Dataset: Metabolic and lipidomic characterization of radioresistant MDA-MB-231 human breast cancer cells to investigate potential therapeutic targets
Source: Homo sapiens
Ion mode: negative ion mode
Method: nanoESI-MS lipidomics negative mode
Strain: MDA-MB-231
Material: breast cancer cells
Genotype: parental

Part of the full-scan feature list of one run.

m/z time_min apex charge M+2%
533.0 0.52 2.9e3 - -
819.5 0.52 2.8e3 - -
634.2 0.52 2.3e3 - -
813.6 0.52 2.1e3 - -
610.6 0.52 5.6e3 - -
511.3 0.52 4.7e3 - -
888.6 0.52 4.2e3 - -
784.0 0.52 3.6e3 - -
831.7 0.52 2.9e3 - -
806.6 0.52 2.9e3 - -
533.8 0.52 2.7e3 - -
813.6 0.52 2.4e3 - -
616.1 0.53 5.6e3 - -
776.6 0.53 2.9e3 - -
556.4 0.53 2.8e3 - -
1040.2 0.53 3.0e3 1 -
581.2 0.53 2.9e3 - -
575.4 0.53 2.3e3 - -
749.7 0.53 2.2e3 - -
599.4 0.53 2.1e3 - -
596.2 0.53 5.1e3 - -
606.9 0.53 4.3e3 - -
613.1 0.53 3.9e3 - -
591.1 0.53 3.8e3 - -
819.4 0.53 2.8e3 - -
557.4 0.53 2.8e3 - -
648.3 0.53 2.3e3 - -
747.6 0.53 5.8e3 - -
583.8 0.53 4.1e3 - -
808.5 0.53 4.0e3 - -
758.1 0.53 3.8e3 - -
775.6 0.53 3.0e3 - -
621.2 0.53 2.4e3 - -
623.1 0.53 2.2e3 - -
857.6 0.53 2.8e3 - -
624.1 0.53 2.8e3 1 -
833.4 0.53 2.8e3 - -
512.0 0.53 2.6e3 - -
1037.7 0.53 2.5e3 - -
810.9 0.53 2.4e3 - -
774.5 0.53 2.3e3 - -
784.0 0.54 4.3e3 - -
836.8 0.54 3.0e3 - -
623.4 0.54 2.1e3 - -
807.9 0.54 4.7e3 - -
758.1 0.54 3.8e3 - -
510.1 0.54 3.0e3 - -
883.5 0.54 2.3e3 - -
1060.2 0.54 2.1e3 - -
836.6 0.54 4.2e3 - -
560.5 0.54 4.0e3 - -
748.8 0.54 3.7e3 - -
600.0 0.54 3.4e3 - -
809.5 0.54 3.3e3 - -
889.8 0.54 3.3e3 - -
792.6 0.54 2.6e3 1 -
578.8 0.54 2.5e3 - -
750.6 0.54 2.4e3 - -
621.0 0.54 2.1e3 - -
761.6 0.54 4.3e3 - -
718.6 0.54 4.1e3 - -
567.9 0.54 3.5e3 - -
834.5 0.54 3.1e3 - -
617.2 0.54 2.7e3 - -
581.7 0.54 2.3e3 - -
622.0 0.54 2.1e3 - -
615.5 0.54 3.0e3 - -
618.3 0.54 3.0e3 - -
747.2 0.54 2.2e3 - -
761.4 0.55 5.1e3 1 -
539.3 0.55 5.1e3 - -
567.2 0.55 4.1e3 - -
569.4 0.55 2.6e3 - -
862.7 0.55 2.3e3 - -
510.8 0.55 4.0e3 - -
1067.0 0.55 2.6e3 - -
507.2 0.55 2.4e3 - -
611.2 0.55 5.6e3 - -
575.7 0.55 2.8e3 - -
614.5 0.55 2.4e3 - -
835.7 0.55 5.1e3 - -
590.2 0.55 5.0e3 - -
886.6 0.55 4.6e3 - -
556.9 0.55 3.9e3 - -
540.3 0.55 3.3e3 - -
818.6 0.55 3.3e3 - -
552.1 0.55 3.3e3 - -
889.6 0.55 3.2e3 - -
790.1 0.55 2.6e3 - -
1061.4 0.55 2.1e3 - -
811.6 0.55 2.1e3 - -
578.2 0.56 5.8e3 - -
579.8 0.56 2.7e3 - -
806.9 0.56 2.6e3 - -
1064.3 0.56 2.3e3 - -
624.4 0.56 2.1e3 - -
509.3 0.56 5.5e3 - -
568.3 0.56 5.2e3 1 -
596.7 0.56 3.9e3 - -
758.4 0.56 3.7e3 - -
861.6 0.56 3.6e3 - -
864.6 0.56 2.9e3 - -
641.7 0.56 2.7e3 - -
615.0 0.56 2.6e3 - -
599.6 0.56 2.6e3 - -
1062.6 0.56 2.5e3 - -
804.5 0.56 2.5e3 - -
540.5 0.56 2.5e3 - -
890.7 0.56 2.4e3 1 -
552.3 0.56 3.1e3 - -
640.1 0.56 2.7e3 - -
624.2 0.56 2.5e3 - -
762.3 0.56 3.0e3 - -
837.6 0.56 2.5e3 1 -
608.2 0.57 5.5e3 - -
511.1 0.57 4.8e3 - -
785.4 0.57 4.8e3 - -
1067.6 0.57 3.1e3 1 -
622.6 0.57 2.6e3 - -
888.9 0.57 2.3e3 - -
808.0 0.57 4.9e3 - -
556.8 0.57 3.8e3 - -
551.7 0.57 3.2e3 - -
862.0 0.57 2.6e3 - -
718.6 0.57 4.0e3 - -
590.4 0.57 3.8e3 - -
592.7 0.57 3.7e3 - -
550.4 0.57 3.4e3 - -
618.3 0.57 3.2e3 - -
597.2 0.57 3.1e3 - -
862.6 0.57 2.6e3 - -
889.7 0.57 2.6e3 - -
722.6 0.57 2.4e3 - -
812.3 0.57 2.2e3 - -
638.4 0.57 2.2e3 - -
817.9 0.57 2.2e3 - -
534.2 0.57 3.5e3 - -
606.1 0.57 3.0e3 - -
630.3 0.57 2.5e3 - -
787.6 0.57 5.1e3 - -
617.0 0.57 3.3e3 - -
790.2 0.57 2.9e3 - -
883.6 0.57 2.8e3 - -
581.1 0.57 2.8e3 - -
557.4 0.57 2.6e3 - -
556.4 0.57 2.5e3 - -
592.2 0.58 5.6e3 - -
835.6 0.58 5.5e3 - -
600.2 0.58 3.7e3 - -
719.7 0.58 2.5e3 - -
722.5 0.58 2.4e3 - -
507.1 0.58 2.3e3 - -
535.8 0.58 5.5e3 - -
784.4 0.58 3.7e3 - -
589.7 0.58 2.5e3 - -
1066.6 0.58 2.5e3 - -
632.0 0.58 2.5e3 - -
836.1 0.58 2.4e3 - -
774.4 0.58 2.3e3 - -
1066.9 0.58 2.3e3 - -
791.5 0.58 2.1e3 - -
810.3 0.58 2.9e3 - -
510.1 0.58 2.9e3 - -
600.4 0.58 2.8e3 - -
773.7 0.58 2.7e3 - -
539.3 0.58 5.5e3 - -
807.9 0.58 5.2e3 - -
510.9 0.58 4.2e3 - -
1038.6 0.58 2.9e3 - -
746.6 0.58 2.8e3 - -
832.4 0.58 2.7e3 - -
837.4 0.58 2.4e3 - -
816.4 0.58 2.3e3 - -
761.2 0.59 5.3e3 - -
576.1 0.59 3.6e3 - -
615.2 0.59 3.3e3 - -
598.2 0.59 3.2e3 - -
576.5 0.59 3.2e3 - -
1067.8 0.59 2.2e3 - -
761.2 0.59 5.7e3 - -
591.3 0.59 3.5e3 - -
819.5 0.59 3.4e3 1 -
1040.6 0.59 2.5e3 - -
616.2 0.59 4.9e3 - -
789.5 0.59 4.5e3 - -
511.4 0.59 3.9e3 - -
759.4 0.59 3.6e3 - -
805.7 0.59 2.6e3 - -
599.4 0.59 2.4e3 - -
1014.6 0.59 2.3e3 1 -
804.8 0.59 2.2e3 - -
558.5 0.59 4.9e3 - -
607.2 0.59 4.2e3 - -
581.6 0.59 2.7e3 - -
619.0 0.59 2.5e3 - -
631.1 0.59 2.3e3 - -
911.6 0.59 2.1e3 - -
886.6 0.59 4.9e3 - -
550.2 0.59 4.2e3 - -
836.5 0.59 4.0e3 - -
